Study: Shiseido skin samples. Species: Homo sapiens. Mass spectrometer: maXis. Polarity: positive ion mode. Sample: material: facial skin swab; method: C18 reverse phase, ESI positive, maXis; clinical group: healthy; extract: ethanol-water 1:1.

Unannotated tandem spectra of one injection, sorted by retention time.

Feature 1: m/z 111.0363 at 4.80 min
m/z  intensità
98.5123  100.0
90.5255  79.8
88.0240  47.5
99.5311  45.5
108.5338  36.4
107.5155  21.5
100.0250  11.4
99.3108  8.1
101.8698  4.1

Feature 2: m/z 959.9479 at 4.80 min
m/z  intensità
473.1760  100.0
749.8035  84.6
245.9460  82.3
723.3311  81.5
899.1926  75.4
845.2900  62.3
686.4229  59.2
740.1954  58.5
753.6348  58.5
674.2092  56.9
759.5274  56.9
911.8689  56.9
268.0943  55.4
861.2521  53.9
331.1099  52.3
447.2315  49.2
930.3279  49.2
338.2637  44.6

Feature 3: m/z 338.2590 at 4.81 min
m/z  intensità
255.1691  100.0
292.9018  79.3
333.0023  79.3
220.0849  74.1
319.1027  69.8
327.1978  65.5
318.9049  62.1
319.1846  58.6
320.0634  56.0
276.2279  55.2
267.0920  50.9
257.0122  49.1
284.2361  45.7
262.1258  39.6
290.1241  37.9
277.1845  37.1
124.0305  31.0
164.1014  14.6

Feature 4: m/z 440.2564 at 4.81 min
m/z  intensità
147.1012  100.0
194.1194  92.9
103.0720  77.1
437.7647  65.2
438.2853  56.5
267.1891  55.7
323.1857  55.0
117.0901  49.4
161.1203  45.9
237.1770  43.5
256.8952  43.1
332.2735  39.9
206.1562  38.7
134.0833  36.8
199.0931  36.8
366.3426  36.4
202.1657  36.0
355.2338  36.0

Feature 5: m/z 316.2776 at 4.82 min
m/z  intensità
280.2623  100.0
281.2658  21.7
298.2740  18.2
250.2521  13.2
197.1862  5.7
278.2481  4.6
263.2373  3.8
299.2733  2.9
95.0846  2.6
214.2111  2.6
251.2549  2.6
279.2469  2.1

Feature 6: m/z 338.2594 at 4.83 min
m/z  intensità
338.2639  100.0
320.9045  6.8
336.2527  6.4
263.0370  6.0
229.8752  5.9
257.0752  5.7
255.0812  5.6
81.0701  5.3
245.0756  5.3
117.0893  5.1
187.1328  4.9
289.9025  4.6
329.1996  4.6
328.7816  4.3
137.0848  4.2
290.8922  4.2
331.0296  3.9
318.9106  2.4

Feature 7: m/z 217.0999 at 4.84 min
m/z  intensità
217.1019  100.0
165.0958  11.2
121.1044  10.8
191.9392  8.3
170.9565  8.1
198.9579  6.7
192.9602  6.3
198.1739  5.4

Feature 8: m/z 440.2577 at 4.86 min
m/z  intensità
147.1035  100.0
117.0918  99.6
103.0739  97.8
104.0779  63.2
177.1100  56.3
437.7594  52.7
239.1517  41.7
412.2335  34.5
249.1692  27.6
140.0976  26.7
156.0779  26.5
267.1769  25.3
252.9194  25.1
133.0866  24.7
265.1674  24.2
187.1089  23.5
405.2584  23.3
161.1207  22.9

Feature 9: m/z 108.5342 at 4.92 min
m/z  intensità
98.5112  100.0
99.5307  27.0
87.0044  20.0
97.1940  12.5
98.7264  5.1

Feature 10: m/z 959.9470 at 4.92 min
m/z  intensità
346.8695  100.0
281.0834  88.7
171.0141  83.5
685.2184  83.5
815.4323  83.5
909.4441  80.9
713.1978  76.5
159.0331  73.9
326.2518  71.3
338.0790  71.3
448.8019  69.6
509.9211  65.2
721.6617  60.9
541.3010  59.1
669.7295  58.3
955.4492  58.3
231.0642  57.4
449.2716  57.4

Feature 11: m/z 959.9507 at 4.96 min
m/z  intensità
959.9644  100.0
535.9739  18.4
810.1152  14.4
642.2921  13.5
888.8146  13.3
862.0658  13.2
117.0926  12.0
853.5881  11.1
277.0980  10.7
810.8439  10.1
664.7968  10.0
832.0070  9.9
357.1812  9.6
719.0006  9.1
800.6844  9.1
373.1027  8.5
605.0194  7.9
705.1559  7.9

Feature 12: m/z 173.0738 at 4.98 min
m/z  intensità
173.0766  100.0
115.9973  24.0

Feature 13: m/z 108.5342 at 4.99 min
m/z  intensità
91.9433  100.0
90.9441  92.9
94.9490  34.4

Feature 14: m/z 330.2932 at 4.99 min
m/z  intensità
294.2780  100.0
264.2719  25.4
276.2698  24.8
295.2873  19.5
292.2673  14.8
291.9857  14.3
328.1840  13.8
212.0161  13.1
149.0731  12.7
95.0828  12.6
107.0839  12.2
326.9299  11.8
293.2640  11.7
221.9227  11.4
248.2402  11.3
149.0588  10.3
313.2993  10.2
207.0698  10.1

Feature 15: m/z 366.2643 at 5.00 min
m/z  intensità
366.2697  100.0
348.2523  41.3
110.0689  24.7
210.1131  20.9
336.9057  18.6
291.8565  16.4
276.9392  15.1
275.1953  14.8
156.0757  13.4
362.9799  11.5
292.8972  10.3
263.0667  10.0
356.1466  9.4
299.8696  9.3
349.2576  9.2
224.1255  9.0
321.1860  8.0
332.8475  7.7

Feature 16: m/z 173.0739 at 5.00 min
m/z  intensità
156.9565  100.0
149.9370  35.6

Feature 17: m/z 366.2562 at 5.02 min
m/z  intensità
348.2534  100.0
349.2596  46.4
210.1085  39.2
211.9624  34.4
273.1875  24.6
349.1345  24.4
291.9135  23.2
207.0527  22.9
349.0698  22.6
363.2445  22.3
229.1932  22.1
320.8291  21.5
196.1372  20.1
320.2771  19.2
202.1134  18.1
302.2525  17.8
237.1810  16.9
279.0466  15.8

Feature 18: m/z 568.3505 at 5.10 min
m/z  intensità
117.0892  100.0
133.0845  84.6
103.0758  84.0
566.3105  51.7
161.1160  45.1
147.0992  38.0
566.8181  27.1
177.1134  24.2
101.0589  22.7
89.0595  21.5
175.1329  21.3
104.0812  19.7
87.0814  19.0
364.4504  18.1
417.2314  16.8
566.3514  14.3
235.1538  13.9
359.1931  13.6

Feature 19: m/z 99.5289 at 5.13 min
m/z  intensità
88.0239  100.0
97.0260  96.6
82.0212  51.7
79.0184  49.8
89.1154  12.7

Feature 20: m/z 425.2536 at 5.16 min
m/z  intensità
425.2567  100.0
410.9997  15.8
348.9348  14.9
269.9226  14.5
368.8804  13.8
103.1176  13.1
370.8758  12.7
166.0882  12.1
218.0910  11.8
399.1881  11.8
219.0394  11.0
423.2692  11.0
307.1584  10.8
423.0000  10.7
301.1082  10.6
313.1991  10.3
277.1949  9.7
359.1910  9.4

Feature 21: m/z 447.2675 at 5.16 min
m/z  intensità
131.1058  100.0
372.9542  66.0
445.3102  63.5
444.7700  61.5
201.1595  57.0
133.0869  56.5
306.9099  55.0
271.9176  54.5
320.1797  52.5
283.2610  52.0
355.3337  52.0
272.1560  51.5
275.9028  51.0
117.0953  50.5
286.1925  50.0
411.7879  46.0
426.8435  46.0
430.2726  46.0

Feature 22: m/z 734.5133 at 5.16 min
m/z  intensità
103.0755  100.0
437.1932  93.1
89.0598  83.6
191.0369  83.6
438.2029  81.7
335.2239  64.1
596.0286  60.3
105.0911  58.5
117.0758  57.9
469.7859  54.1
514.7783  54.1
541.2302  52.2
731.3589  49.7
104.0766  49.1
487.7688  46.5
437.2616  45.9
219.1593  45.3
617.9171  45.3

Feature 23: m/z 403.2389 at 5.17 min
m/z  intensità
392.1958  100.0
194.9074  88.2
401.2129  88.2
339.1706  87.3
401.1551  84.7
87.0433  79.3
135.1216  78.4
293.1286  70.2
202.1076  68.5
301.9752  66.7
349.8905  66.7
374.8701  66.7
179.0305  65.8
357.1293  63.9
176.1344  63.0
315.1401  61.3
157.0194  60.4
189.0502  58.5

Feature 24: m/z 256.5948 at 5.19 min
m/z  intensità
245.0906  100.0
236.0906  72.9
254.0979  60.9
135.0800  46.2
169.0514  44.0
159.0006  36.0
107.0866  27.5
240.1522  21.8
227.0818  21.7
162.0495  21.3
149.0342  19.4
119.0872  16.5
110.9735  16.3
245.2172  15.4
193.0399  14.9
200.9241  14.3
209.0497  14.3
255.0368  13.0

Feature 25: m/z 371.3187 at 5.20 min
m/z  intensità
268.2616  100.0
269.2650  17.9

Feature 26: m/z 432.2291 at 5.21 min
m/z  intensità
119.0845  100.0
415.2113  81.3
133.0878  33.2
103.0748  26.2
147.0986  20.8
416.2171  18.8
158.0202  18.7
135.0788  17.8
165.1032  15.6
281.1433  14.9
120.0912  14.1
410.7491  13.8
339.1530  13.7
182.1308  12.9
301.8065  12.7
136.0826  12.5
415.2773  12.5
354.1876  11.3

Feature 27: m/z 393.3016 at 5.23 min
m/z  intensità
393.3059  100.0
335.2984  17.5
290.2463  9.8
268.2613  7.9
277.1480  5.7
336.3028  5.0
383.9844  4.4
295.8592  4.3
259.0831  4.0
110.0682  3.7
318.8514  3.5
391.0792  3.5
391.2319  3.3
337.3030  3.1
361.1763  3.1
352.2276  3.1
364.3796  3.0
205.1465  2.9

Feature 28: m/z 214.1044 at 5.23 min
m/z  intensità
151.0216  100.0
195.1076  84.4
196.9908  83.6
211.9511  78.7
149.9452  77.1
205.1373  72.9
98.9884  63.9
204.0044  61.5
184.1687  43.4

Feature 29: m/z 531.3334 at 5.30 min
m/z  intensità
103.0738  100.0
133.0838  74.5
161.1178  45.0
147.0985  41.8
507.4871  36.5
191.1242  30.0
117.0916  27.1
89.0646  24.2
131.1040  20.5
529.2965  19.2
529.8221  18.1
194.1156  17.0
177.1116  15.8
101.0566  15.6
249.1696  15.5
427.3204  15.5
235.1492  13.6
505.3097  13.4

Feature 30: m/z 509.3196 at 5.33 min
m/z  intensità
117.0896  100.0
103.0743  67.5
507.2885  53.9
147.0991  43.8
131.1096  38.9
133.0831  38.7
191.1277  35.2
498.4839  32.5
507.4943  30.4
177.1114  24.4
249.1671  22.4
87.0808  19.6
507.7813  19.6
161.1182  17.8
276.1356  17.8
240.1530  17.6
245.1515  16.2
327.2014  16.1

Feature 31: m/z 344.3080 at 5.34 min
m/z  intensità
308.2922  100.0
309.2969  30.1
210.1157  26.1
278.2796  24.9
199.1636  23.9
326.3036  22.6
296.3018  18.7
155.1094  16.0
163.1124  15.4
247.0833  15.4
326.2697  14.7
326.1680  14.1
241.2360  13.7
276.2657  13.5
327.2648  13.5
307.2765  12.6
291.2863  12.1
224.2012  11.9

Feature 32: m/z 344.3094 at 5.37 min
m/z  intensità
308.2922  100.0
278.2878  51.3
309.2991  48.5
325.2547  29.2
243.0671  26.2
208.8875  22.0
290.8835  19.5
288.2674  19.2
327.2056  18.9
321.8724  18.7
266.9540  18.1
344.3068  16.4
291.2669  15.3
327.2666  12.8
306.2766  12.5
324.9626  5.9
117.0901  4.7

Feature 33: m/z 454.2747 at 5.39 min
m/z  intensità
454.2794  100.0
147.1004  21.7
117.0872  20.4
451.7791  19.8
103.0742  12.6
191.1337  12.5
149.0659  10.5
162.1177  10.4
104.0829  9.8
422.2069  9.4
237.1744  9.1
252.1734  9.1
131.1109  8.3
323.1354  8.1
329.1973  8.1
356.8581  8.0
223.1382  7.8
235.1501  7.8

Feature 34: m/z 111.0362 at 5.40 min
m/z  intensità
92.9482  100.0
81.0847  89.0
87.0021  26.4

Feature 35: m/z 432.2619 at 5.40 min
m/z  intensità
103.0752  100.0
87.0820  95.0
139.0489  92.6
133.0832  89.9
117.0907  72.1
430.7534  72.1
89.0571  56.6
386.0447  55.2
165.1017  53.0
402.0187  52.0
112.9904  49.8
306.8718  49.8
430.2242  48.4
177.1112  47.5
430.2588  47.5
404.8383  40.6
238.1461  37.9
328.9228  37.9

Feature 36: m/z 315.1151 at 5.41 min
m/z  intensità
149.0589  100.0
105.0339  14.2
254.1094  8.5
150.0615  7.2
267.8992  6.9
163.1113  6.4
278.1143  6.4
185.0367  6.0
150.0930  5.8
88.0730  5.3
313.3118  4.9
313.1566  4.3
258.1038  3.2

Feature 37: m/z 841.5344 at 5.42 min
m/z  intensità
837.6017  100.0
661.1711  72.4
130.0854  67.3
691.8812  65.4
715.4536  64.7
839.3802  62.8
838.6233  62.2
610.7460  55.8
759.6843  52.5
838.8510  52.5
357.0190  51.9
743.3566  50.0
839.6245  50.0
747.1800  48.7
334.0561  46.8
540.3538  46.1
657.2218  46.1
838.5776  46.1

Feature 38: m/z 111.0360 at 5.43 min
m/z  intensità
88.0235  100.0
99.0120  35.4
97.0249  12.4
102.9855  3.5

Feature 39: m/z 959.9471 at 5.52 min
m/z  intensità
843.2924  100.0
657.6771  93.4
923.9804  72.1
378.2341  64.7
958.2562  64.7
210.0863  53.0
349.0959  53.0
894.4795  50.0
447.9192  49.3
838.6101  49.3
903.1821  44.9
421.2071  43.4
940.4766  43.4
320.1545  41.2
627.2797  41.2
686.7407  41.2
781.0555  41.2
375.2691  39.7

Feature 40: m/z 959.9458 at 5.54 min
m/z  intensità
870.6132  100.0
334.2861  89.9
784.3912  79.0
836.2520  79.0
869.9694  74.8
784.6448  73.1
696.2401  65.6
480.8305  64.7
641.0330  60.5
276.0631  58.8
958.0043  58.8
159.1158  53.8
700.9016  53.0
798.0142  51.3
338.2031  48.7
911.6433  47.9
764.2872  45.4
634.6897  44.5

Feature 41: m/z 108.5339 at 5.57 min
m/z  intensità
90.9889  100.0
98.0132  72.9
90.9455  42.8
91.0135  31.6

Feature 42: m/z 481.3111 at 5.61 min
m/z  intensità
161.1149  100.0
117.0910  82.3
479.2890  74.1
103.0752  62.7
131.1042  41.1
133.0827  34.8
297.1852  33.1
313.1595  25.0
147.1020  23.6
177.1096  20.1
221.0753  18.0
407.1949  17.8
332.1975  17.4
179.1248  17.3
85.0639  17.1
191.1285  17.0
109.1047  16.7
459.0079  16.5

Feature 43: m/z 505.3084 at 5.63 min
m/z  intensità
503.3200  100.0
117.0884  57.5
177.1048  36.0
103.0742  28.5
161.1137  23.7
498.4990  23.7
230.1483  21.3
502.2991  19.4
253.1395  18.7
444.1030  18.5
104.0791  18.2
276.8712  18.1
412.8040  17.4
132.1052  17.3
87.0793  17.1
481.6907  17.1
339.8951  15.9
101.0556  15.8

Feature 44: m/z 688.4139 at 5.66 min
m/z  intensità
685.9577  100.0
686.4544  73.8
147.1001  55.5
87.0399  55.2
516.9870  51.7
373.2212  48.3
534.8326  47.9
103.0729  42.3
685.7901  42.3
177.1072  41.3
481.0545  39.4
131.0840  39.1
161.0997  36.9
312.2074  36.0
232.0023  35.3
209.1390  32.8
117.0944  29.6
637.3733  29.6

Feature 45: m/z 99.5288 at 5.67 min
m/z  intensità
88.0233  100.0
97.0294  25.5

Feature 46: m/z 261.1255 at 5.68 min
m/z  intensità
194.9091  100.0
251.1104  93.4
135.1166  83.5
198.9902  68.1

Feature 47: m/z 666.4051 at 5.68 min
m/z  intensità
666.4135  100.0
664.4311  14.9
663.9425  12.1
105.0796  6.5
103.0750  5.1
431.7307  4.5
626.6135  4.3
123.0780  4.2
497.4772  4.2
586.4286  4.0
433.8415  4.0
133.0829  3.8
265.1743  3.8
251.1875  3.7
469.8112  3.7
131.1050  3.7
206.1295  3.7
219.1701  3.5

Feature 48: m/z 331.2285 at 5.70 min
m/z  intensità
271.2024  100.0
331.2323  19.7
272.2042  14.8
95.0167  6.4
312.9150  6.2
299.8985  6.0
98.0942  5.8
188.0892  5.8
313.9171  5.8
233.8952  5.7
130.0538  5.5
195.9203  5.2
230.2204  4.5
311.2584  4.3
219.2174  4.2
310.9215  3.9
329.1825  3.9
96.0789  3.8

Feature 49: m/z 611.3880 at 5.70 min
m/z  intensità
103.0756  100.0
147.0999  84.3
117.0925  77.8
177.1109  72.1
131.1050  60.3
133.0838  48.3
176.1277  42.8
161.1139  42.2
175.1305  39.3
191.1276  36.7
594.3477  29.9
439.2877  28.3
237.1774  26.3
238.1456  25.7
162.1129  24.8
203.0227  23.0
604.8257  22.6
519.3052  22.2

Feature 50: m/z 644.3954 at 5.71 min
m/z  intensità
644.4005  100.0
103.0721  10.7
133.0841  8.1
641.9255  6.5
199.0905  6.2
511.7992  5.2
520.2856  4.8
519.9645  4.4
515.8049  4.3
642.4235  4.1
318.7083  3.9
161.1112  3.9
537.3308  3.9
411.2693  3.9
89.0668  3.8
384.8524  3.6
162.0919  3.5
577.0193  3.5

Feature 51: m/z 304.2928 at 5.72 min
m/z  intensità
212.2408  100.0
91.0523  83.1
239.8720  74.6
111.0826  68.8
274.0880  60.9
128.9830  56.1
234.0390  52.9
267.9473  49.7
213.2437  45.5
295.1440  45.5
297.1544  43.9
279.9256  36.5
245.0764  23.3
266.8632  11.6

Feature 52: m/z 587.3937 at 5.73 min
m/z  intensità
117.0905  100.0
103.0758  81.0
161.1189  56.3
131.1063  40.0
175.1319  35.9
147.1004  31.0
307.2151  25.7
89.0595  25.1
177.1118  24.7
191.1274  22.4
133.0826  21.4
235.1512  19.8
236.1439  19.7
281.1883  19.4
355.2303  19.2
131.0655  17.4
205.1401  16.7
223.1344  16.7

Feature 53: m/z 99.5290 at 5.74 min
m/z  intensità
88.0237  100.0
97.0262  39.0
89.0248  19.3
80.9922  17.2

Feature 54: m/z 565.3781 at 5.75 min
m/z  intensità
117.0898  100.0
147.1017  59.1
161.1137  55.0
133.0846  51.8
118.0943  27.4
191.1249  24.4
131.1055  24.1
467.8423  18.5
103.0746  18.3
466.8249  16.7
335.3714  15.3
89.0639  15.2
410.8308  15.2
323.8955  14.4
509.9985  13.7
165.1302  13.6
285.1981  13.0
241.1403  12.6

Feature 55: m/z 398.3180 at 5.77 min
m/z  intensità
177.1310  100.0
121.1009  86.0
350.1935  84.0
369.1983  84.0
331.1909  74.0
238.1434  73.0
298.1612  71.0
283.1823  68.0
368.8695  68.0
191.0820  65.0
154.9691  57.0
367.9978  56.0
278.8133  52.0
396.2289  45.0
379.2928  24.0

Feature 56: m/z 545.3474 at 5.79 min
m/z  intensità
117.0898  100.0
103.0745  39.8
161.1182  34.5
543.3328  33.9
225.1821  28.8
175.1330  28.6
169.0863  23.2
307.3330  21.8
245.1431  19.0
545.3499  18.8
147.1045  18.5
194.1211  18.0
233.0703  17.3
392.0107  16.5
288.1827  16.4
296.8327  16.4
368.8734  16.4
332.2105  16.2

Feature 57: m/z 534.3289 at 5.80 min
m/z  intensità
534.3351  100.0
117.0911  24.1
531.8488  16.4
143.1064  13.6
103.0733  11.1
213.1048  11.0
225.1875  10.2
505.1462  9.9
532.3291  9.8
161.1136  8.8
531.3358  8.7
341.8520  8.4
267.1692  7.9
347.2151  7.8
131.1023  7.3
495.7585  7.0
359.2094  6.9
172.1112  6.8

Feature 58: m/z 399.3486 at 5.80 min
m/z  intensità
296.2930  100.0
297.2967  21.0
298.2958  2.3

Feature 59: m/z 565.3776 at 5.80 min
m/z  intensità
117.0921  100.0
133.0874  89.0
380.9041  54.7
118.0960  50.6
103.0865  49.8
161.1185  42.5
394.2706  42.5
454.4892  42.5
223.1491  42.0
175.1409  41.6
243.2129  41.6
527.8005  41.6
546.2601  41.6
331.8799  41.2
89.0690  40.4
191.1318  40.0
438.3465  40.0
107.0691  38.4

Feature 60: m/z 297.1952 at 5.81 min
m/z  intensità
295.2217  100.0
281.9052  48.0
165.1265  40.9
239.2448  40.9
201.1229  39.1
245.0732  30.2
247.0815  29.8
278.9423  24.9
228.1800  22.6
280.0645  10.2
